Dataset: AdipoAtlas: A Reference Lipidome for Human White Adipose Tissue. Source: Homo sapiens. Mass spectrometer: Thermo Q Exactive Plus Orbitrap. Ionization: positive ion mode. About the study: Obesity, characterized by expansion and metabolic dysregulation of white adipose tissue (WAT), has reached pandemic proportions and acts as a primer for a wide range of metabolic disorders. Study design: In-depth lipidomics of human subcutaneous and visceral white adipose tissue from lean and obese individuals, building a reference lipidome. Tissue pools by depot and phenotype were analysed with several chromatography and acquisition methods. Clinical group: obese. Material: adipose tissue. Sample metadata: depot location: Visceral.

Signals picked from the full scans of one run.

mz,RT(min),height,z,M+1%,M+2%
492.324,0.52,7.0e5,1,38,-
452.394,0.52,2.3e5,1,29,-
252.973,0.52,2.3e5,-,-,-
475.297,0.53,4.9e5,1,32,-
230.059,0.53,4.2e5,-,-,-
214.085,0.53,3.3e5,-,-,-
169.086,0.53,2.2e5,-,-,-
214.085,0.54,2.9e5,-,-,-
894.755,0.56,2.5e5,1,77,-
922.787,0.57,5.9e5,1,64,-
862.750,0.57,5.8e5,1,70,-
926.818,0.57,5.4e5,1,60,-
868.739,0.57,5.0e5,1,62,-
842.724,0.57,4.1e5,1,54,-
817.711,0.57,4.0e5,-,-,-
928.833,0.57,3.9e5,-,-,-
918.812,0.57,3.6e5,-,-,-
768.709,0.57,3.2e5,-,-,-
835.758,0.57,3.0e5,-,-,-
861.773,0.57,2.6e5,-,-,-
879.743,0.57,2.5e5,-,-,-
797.744,0.57,2.3e5,-,-,-
708.512,0.57,1.4e6,1,46,-
865.769,0.57,4.8e5,-,-,-
850.251,0.57,4.1e5,-,-,-
836.771,0.57,3.7e5,-,-,-
610.184,0.57,3.5e5,-,-,-
924.270,0.57,2.9e5,1,88,-
618.546,0.57,2.8e5,-,-,-
739.664,0.57,2.6e5,-,-,-
977.655,0.57,2.5e5,-,-,-
998.289,0.57,2.4e5,-,-,-
521.658,0.58,8.6e5,3,105,-
888.765,0.58,6.1e5,1,76,-
462.289,0.58,5.0e5,-,-,-
684.203,0.58,4.5e5,-,-,-
765.680,0.58,4.4e5,-,-,-
936.647,0.58,3.5e5,-,-,-
423.326,0.59,2.1e6,-,-,-
1108.846,0.59,1.3e6,1,74,-
